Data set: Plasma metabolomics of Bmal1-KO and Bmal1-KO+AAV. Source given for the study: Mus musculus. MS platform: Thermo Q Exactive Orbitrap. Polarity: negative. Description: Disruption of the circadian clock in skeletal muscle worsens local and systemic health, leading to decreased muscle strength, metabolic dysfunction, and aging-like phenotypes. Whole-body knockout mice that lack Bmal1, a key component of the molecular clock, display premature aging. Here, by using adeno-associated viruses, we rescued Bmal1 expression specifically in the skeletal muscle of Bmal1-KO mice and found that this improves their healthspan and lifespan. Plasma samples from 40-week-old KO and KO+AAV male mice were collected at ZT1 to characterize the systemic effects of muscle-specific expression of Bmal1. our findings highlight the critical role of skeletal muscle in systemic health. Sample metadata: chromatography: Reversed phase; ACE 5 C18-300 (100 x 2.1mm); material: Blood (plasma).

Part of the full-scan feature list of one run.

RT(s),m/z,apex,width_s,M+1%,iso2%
470,161.082,2.1e5,4,-,-
470,263.002,1.5e5,2,-,-
470,187.097,1.3e5,6,-,-
470,219.077,1.2e5,2,-,-
470,348.129,1.1e5,3,-,-
470,299.071,9.4e4,4,-,-
470,242.077,3.2e5,3,-,-
470,239.059,3.1e5,3,-,-
470,75.030,1.7e5,1,-,-
470,159.092,1.6e5,2,17,-
470,241.057,1.3e5,2,-,-
470,244.074,1.1e5,3,-,-
470,287.149,9.5e4,3,-,-
470,276.094,9.1e4,4,-,-
470,661.263,2.9e5,3,-,-
470,145.084,1.4e5,2,-,-
470,201.077,1.2e5,4,-,-
470,249.088,4.8e5,3,-,-
470,229.155,4.5e5,2,13,-
470,345.039,3.7e5,2,13,-
470,658.244,3.3e5,3,43,7
470,445.128,2.2e5,3,37,-
470,203.382,1.8e5,2,-,-
470,202.779,1.7e5,3,-,-
470,206.406,1.6e5,3,-,-
470,195.050,1.5e5,3,-,-
470,205.790,1.3e5,3,-,-
470,652.227,1.1e5,2,29,-
470,262.126,1.1e5,2,-,-
470,668.199,9.7e4,2,-,-
470,154.063,9.6e4,3,-,-
470,367.021,9.3e4,2,-,-
470,455.068,9.2e4,2,-,-
471,145.050,5.0e5,4,7,-
471,373.077,2.7e5,2,18,-
471,284.125,1.8e5,2,-,-
471,246.080,1.5e5,2,-,-
471,173.986,1.5e5,2,-,-
471,208.061,1.1e5,2,-,-
471,165.019,1.0e5,4,-,-
471,116.928,9.6e4,4,-,-
471,189.077,9.0e4,4,-,-
471,526.159,8.8e4,3,-,-
471,117.019,3.6e5,4,-,-
471,497.139,1.9e5,4,31,-
471,129.019,9.5e4,5,-,-
471,393.080,9.4e4,2,-,-
471,124.007,8.8e4,2,-,-
471,371.098,6.0e5,2,-,-
471,221.990,1.3e5,2,-,-
471,155.071,1.2e5,3,-,-
471,261.041,4.4e5,4,14,40
471,113.061,3.1e5,2,9,-
471,213.077,2.0e5,2,-,-
471,333.040,1.7e5,3,19,-
471,324.072,1.6e5,2,-,-
471,347.109,1.5e5,2,16,-
471,215.092,1.3e5,4,-,-
472,227.997,6.2e5,2,9,-
472,157.050,3.8e5,2,-,-
472,287.044,1.8e5,2,-,-
472,276.017,1.4e5,2,-,-
472,349.012,1.3e5,2,11,-
472,167.035,1.0e5,2,-,-
472,321.028,9.4e4,2,-,-
472,352.031,9.0e4,3,-,-
472,288.060,1.3e5,2,-,-
472,181.000,1.1e5,2,-,-
472,179.039,1.1e5,2,-,-
472,339.057,3.2e5,3,15,-
472,312.072,2.4e5,3,13,-
472,372.093,1.9e5,2,18,-
472,218.997,1.8e5,2,-,-
472,190.051,1.3e5,3,21,-
472,326.088,3.3e5,3,17,4
472,342.075,1.9e5,3,17,-
472,117.056,1.1e5,141,-,-
473,285.061,1.5e5,3,17,-
473,201.038,1.2e5,3,6,-
473,173.072,9.5e4,2,14,-
473,174.002,9.8e4,9,-,-
474,369.082,1.7e5,3,19,-
474,224.999,1.0e5,10,-,-
474,173.082,1.9e5,4,8,-
474,405.041,1.2e5,3,15,-
474,113.024,1.8e5,5,6,-
474,175.024,1.5e5,3,6,-
474,93.034,1.1e5,3,8,-
474,262.127,2.5e5,3,18,-
474,144.045,1.6e5,3,-,-
474,256.022,1.0e5,3,14,-
475,259.108,1.7e5,2,14,-
475,171.066,1.5e5,4,11,-
475,203.002,4.4e5,3,7,4
475,270.007,1.9e5,3,15,-
476,200.986,2.9e5,3,9,6
476,307.093,1.3e5,2,16,-
476,138.056,2.9e5,2,7,-
476,222.079,1.5e5,3,12,-
476,182.046,9.3e4,2,10,-
477,127.040,1.2e5,3,7,-
477,202.072,1.0e5,3,-,-
478,408.090,4.5e5,3,18,9
478,313.086,9.2e4,3,18,-
478,169.014,2.3e5,3,8,-
478,315.096,3.6e5,3,17,2
478,128.035,9.0e4,3,-,-
479,172.098,1.1e5,3,11,-
480,387.165,9.1e4,2,22,-
480,180.973,3.0e5,17,-,-
480,248.960,2.1e5,17,-,-
480,326.088,2.3e5,2,14,-
480,241.119,1.3e5,3,13,-
481,252.087,6.1e5,3,12,2
481,261.007,1.6e5,3,11,5
482,258.991,5.8e5,3,10,3
482,391.124,3.7e5,2,20,4
482,433.113,1.6e5,3,26,6
482,127.040,1.3e5,3,6,-
483,162.056,2.8e5,3,10,-
483,85.065,1.5e5,3,7,-
483,216.048,1.3e5,3,-,-
484,285.132,3.0e5,2,14,-
484,267.046,2.6e5,3,11,-
484,243.085,1.7e5,4,11,-
484,189.030,1.3e5,3,7,32
484,130.087,1.1e5,3,-,-
484,201.076,9.6e4,3,10,-
484,173.093,8.9e4,2,-,-
484,211.061,1.0e5,3,13,-
484,203.092,1.6e5,3,10,-
484,334.090,1.3e5,2,13,-
484,248.017,1.6e5,3,9,-
484,321.155,1.2e5,2,17,-
484,152.035,8.8e4,3,-,-
485,160.039,1.9e5,3,-,-
485,215.092,8.9e4,3,-,-
485,180.899,4.8e5,1,-,-
485,136.910,2.7e5,1,-,-
485,231.931,2.3e5,1,9,-
485,258.915,1.5e5,1,-,-
485,187.942,1.3e5,1,-,-
485,188.933,8.9e4,1,-,-
485,181.049,3.7e5,3,8,-
485,102.956,2.9e5,5,-,-
485,132.868,1.5e5,6,-,-
485,102.948,1.3e5,1,-,-
485,134.865,1.2e5,6,-,-
485,128.959,1.1e5,4,-,-
485,426.041,9.0e4,3,25,-
486,342.082,1.6e5,2,15,-
486,755.383,2.5e5,4,42,12
486,282.989,8.8e4,3,11,-
486,239.103,1.1e5,3,15,-
486,155.035,1.3e5,3,-,-
487,245.012,7.5e5,3,10,4
487,178.977,3.3e5,19,4,-
487,171.066,1.5e5,3,9,-
487,242.943,1.3e5,17,-,-
487,157.012,4.2e5,17,4,-
487,260.023,1.8e5,3,-,-
487,401.156,9.5e4,2,19,-
487,319.139,7.7e5,3,17,-
487,158.082,4.4e5,3,9,-
487,405.177,3.8e5,3,21,3
487,363.166,1.7e5,3,17,-
487,231.041,1.6e5,3,12,-
487,287.125,9.6e4,2,13,-
488,230.996,5.1e5,3,9,4
488,233.012,1.1e5,3,10,-
488,262.091,2.9e5,3,17,-
488,259.072,3.2e5,3,14,-
489,359.097,2.3e5,2,18,3
489,274.033,9.4e4,2,-,-
489,218.996,3.9e5,2,7,4
489,290.064,2.9e5,1,15,-
489,314.025,4.8e5,5,-,-
489,263.028,3.0e5,4,10,-
489,285.170,1.0e5,2,-,-
490,303.017,2.1e5,3,11,-
490,190.050,1.2e5,2,-,-
490,77.039,2.5e5,1,8,-
490,248.042,9.9e4,4,-,-
490,137.024,6.4e5,3,10,-
490,236.009,6.1e5,4,-,-
490,400.197,2.6e5,2,20,-
490,201.113,2.5e5,2,-,-
490,395.064,1.8e5,2,-,-
490,441.060,1.7e5,2,-,-
490,183.029,1.5e5,3,-,-
490,297.004,1.4e5,3,-,-
491,447.078,3.8e5,3,20,-
491,77.039,3.5e5,2,-,-
491,148.040,8.7e4,3,-,-
491,214.027,4.6e5,2,-,-
491,308.008,3.9e5,4,-,-
491,216.025,1.9e5,2,-,-
491,277.975,1.1e5,3,-,-
491,132.045,9.6e4,2,-,-
491,574.113,9.1e4,2,-,-
491,404.192,4.3e5,2,21,-
491,580.130,4.1e5,2,34,-
491,238.006,1.9e5,4,-,-
491,292.031,1.3e5,4,20,-
491,177.802,2.7e5,2,-,-
491,263.103,1.6e5,2,-,-
491,262.011,1.6e5,4,-,-
491,261.087,6.0e5,3,-,-
491,387.165,3.7e5,2,25,-
491,178.297,3.2e5,2,-,-
492,261.134,1.6e5,2,-,-
492,323.981,8.9e4,4,-,-
492,158.119,1.4e5,3,-,-
492,160.843,9.6e4,1,-,-
492,455.068,4.1e5,2,19,13
492,157.050,1.8e5,3,-,-
492,443.167,1.4e5,2,23,-
492,401.084,9.4e4,2,30,-
492,423.066,3.8e5,2,19,12
493,252.087,1.1e5,3,14,-
493,162.023,1.1e5,4,-,-
493,263.139,9.4e4,2,-,-
493,399.165,9.2e4,3,23,-
493,92.983,4.6e5,3,1,9
493,421.136,3.0e5,3,22,6
493,375.130,1.6e5,2,21,-
493,170.082,7.1e5,2,8,-
493,358.001,1.7e5,2,12,-
493,255.088,1.0e5,3,14,-
494,167.038,1.5e5,3,-,-
494,143.071,1.8e5,3,9,-
494,431.191,1.8e5,2,22,-
494,227.128,1.6e5,2,15,-
495,199.058,6.9e5,3,8,-
495,203.002,1.5e5,3,10,-
495,401.181,1.0e5,2,23,-
495,267.045,9.7e4,3,12,-
495,242.943,1.1e5,7,-,-
495,327.108,1.0e5,3,17,-
495,297.061,8.8e4,3,13,-
495,102.956,1.4e5,5,-,-
495,383.098,8.7e4,2,19,-
496,273.091,5.0e5,3,13,4
496,157.012,2.7e5,5,-,-
496,334.981,1.6e5,2,13,-
497,376.064,3.0e5,2,15,-
497,248.960,1.7e5,5,-,-
497,240.085,1.7e5,2,-,-
498,241.119,1.4e5,2,11,15
498,261.123,1.3e5,2,-,-
498,296.979,2.0e5,1,-,-
498,404.191,3.3e5,2,20,-
498,204.069,1.9e5,2,13,-
498,521.085,8.7e4,2,-,-
498,151.040,1.6e5,3,-,-
498,480.003,1.5e5,2,18,-
498,170.833,1.6e5,3,-,-
498,271.958,1.0e5,5,-,-
498,168.836,1.0e5,3,-,-
499,158.847,1.5e5,1,-,-
499,197.808,3.7e5,2,-,-
499,195.811,3.1e5,2,-,-
499,212.320,2.6e5,1,-,-
499,199.805,1.8e5,2,-,-
499,257.817,1.5e5,2,-,-
499,261.007,2.6e5,2,-,-
499,255.821,1.7e5,2,-,-
499,462.968,1.5e5,4,-,-
499,457.165,1.2e5,2,21,-
499,325.981,1.2e5,4,20,-
499,77.039,1.0e5,2,-,-
499,311.124,9.7e4,2,-,-
499,101.060,8.8e4,3,-,-
499,80.964,2.0e5,2,-,-
499,728.137,1.9e5,2,32,15
499,210.994,1.6e5,4,-,-
499,144.103,1.1e5,2,-,-
499,450.074,9.5e4,2,-,-
499,551.096,5.1e5,2,31,11
499,341.960,2.7e5,4,-,-
499,705.059,1.9e5,2,-,-
499,475.100,1.2e5,2,43,-
499,211.688,9.8e4,2,-,-
499,295.963,9.0e4,4,-,-
500,132.044,5.5e5,3,10,-
500,681.983,1.7e5,3,-,-
500,286.089,1.7e5,3,-,-
500,211.677,2.7e5,3,-,-
500,514.980,1.8e5,3,16,-
500,573.078,1.1e5,2,-,-
500,493.983,1.0e5,2,-,-
500,283.069,2.5e5,2,-,-
500,360.069,2.3e5,3,17,-
500,243.991,1.2e5,3,-,-
500,356.098,1.2e5,2,-,-
500,172.830,1.2e5,3,-,-
500,179.035,1.1e5,2,-,-
500,269.961,2.6e5,5,-,-
501,92.006,1.0e5,106,-,-
501,304.122,1.7e5,2,14,-
501,385.113,1.0e5,2,-,-
501,217.107,8.7e4,4,-,-
501,347.976,5.8e5,2,9,-
501,296.979,2.1e5,2,11,-
501,324.015,1.6e5,3,-,-
502,317.033,3.4e5,2,12,-
502,153.019,4.9e5,3,8,-
502,193.050,8.8e4,3,10,-
503,146.938,2.8e5,23,-,-
503,190.928,2.8e5,23,-,-
503,340.994,1.2e5,3,16,-
503,317.123,4.5e5,2,15,-
503,239.997,2.3e5,3,11,-
503,269.100,4.2e5,2,12,-
503,214.108,1.8e5,3,11,-
503,274.111,1.1e5,2,16,-
504,237.076,9.1e4,2,14,-
505,441.012,5.8e5,3,14,97
505,508.999,2.1e5,3,15,89
505,395.006,1.3e5,3,14,104
505,432.980,3.7e5,3,14,44
505,430.983,2.9e5,3,14,-
505,229.144,2.8e5,3,11,-
505,445.006,2.0e5,3,13,-
505,113.024,1.9e5,4,6,-
505,365.048,1.5e5,3,18,-
505,433.113,1.5e5,3,25,5
505,121.029,7.4e5,3,7,-
505,220.061,2.6e5,3,12,-
505,307.139,2.3e5,3,15,-
505,175.024,2.2e5,3,9,-
505,174.023,8.9e4,3,-,-
505,233.006,3.1e5,3,9,-
505,222.026,1.5e5,3,8,8
505,258.038,1.1e5,3,15,-
506,190.051,5.6e5,3,12,-
506,170.082,1.8e5,3,10,-
506,301.038,1.5e5,3,15,-
506,295.129,4.7e5,3,16,7
507,418.208,1.3e5,2,17,-
507,215.092,1.0e5,5,9,-
507,232.117,1.5e5,2,15,-
508,145.087,2.1e5,21,8,-
508,186.113,6.3e5,2,9,-
508,130.087,7.3e5,3,6,-
508,289.002,2.2e5,3,11,-
508,263.022,1.3e5,2,11,-
509,308.072,2.7e5,3,12,-
509,230.056,1.5e5,3,11,29
509,367.184,1.5e5,2,18,-
509,284.111,1.2e5,3,11,-
509,302.055,8.6e4,3,-,-
509,242.996,5.8e5,3,10,-
510,74.024,5.5e5,1,-,-
510,387.152,1.5e5,2,19,-
510,365.171,1.1e5,2,21,-
510,157.087,8.6e4,4,-,-
510,396.028,8.6e4,3,17,-
511,407.122,7.7e5,2,25,4
511,328.041,5.0e5,3,14,-
511,322.024,2.0e5,3,15,-
511,277.044,1.8e5,3,14,-
511,243.123,1.3e5,2,-,-
511,475.109,1.3e5,2,21,-
511,250.025,3.6e5,3,13,30
511,304.080,2.5e5,3,13,-
511,371.134,2.4e5,3,-,-
511,228.043,1.2e5,3,14,37
511,332.125,4.9e5,2,17,8
511,419.125,1.1e5,2,17,-
512,250.071,2.0e5,3,13,-
512,126.092,1.5e5,2,7,-
512,187.097,1.2e5,17,-,-
512,276.027,9.3e4,3,-,-
512,181.054,5.2e5,3,7,6
512,272.057,2.1e5,3,9,-
512,409.222,2.1e5,4,27,-
513,269.012,6.5e5,3,-,-
513,116.050,2.5e5,3,-,-
513,252.085,2.4e5,3,10,-
513,172.040,2.2e5,3,11,-
514,151.040,2.0e5,3,8,-
514,107.050,1.1e5,3,9,-
514,348.086,3.9e5,3,14,5
514,144.045,2.9e5,3,-,-
514,270.006,1.9e5,3,23,-
514,370.068,1.5e5,3,16,7
514,284.017,8.6e4,3,21,-
515,289.038,7.5e5,3,12,4
515,293.015,5.9e5,2,11,9
515,242.139,5.4e5,2,14,-
515,270.095,1.1e5,2,11,-
516,279.017,1.7e5,3,12,-
516,225.113,1.4e5,2,13,-
517,127.076,2.6e5,3,7,-
517,231.027,1.6e5,7,12,-
517,193.048,1.4e5,2,7,-
517,215.128,1.3e5,3,9,-
517,159.066,4.1e5,3,7,-
517,257.103,1.9e5,3,15,-
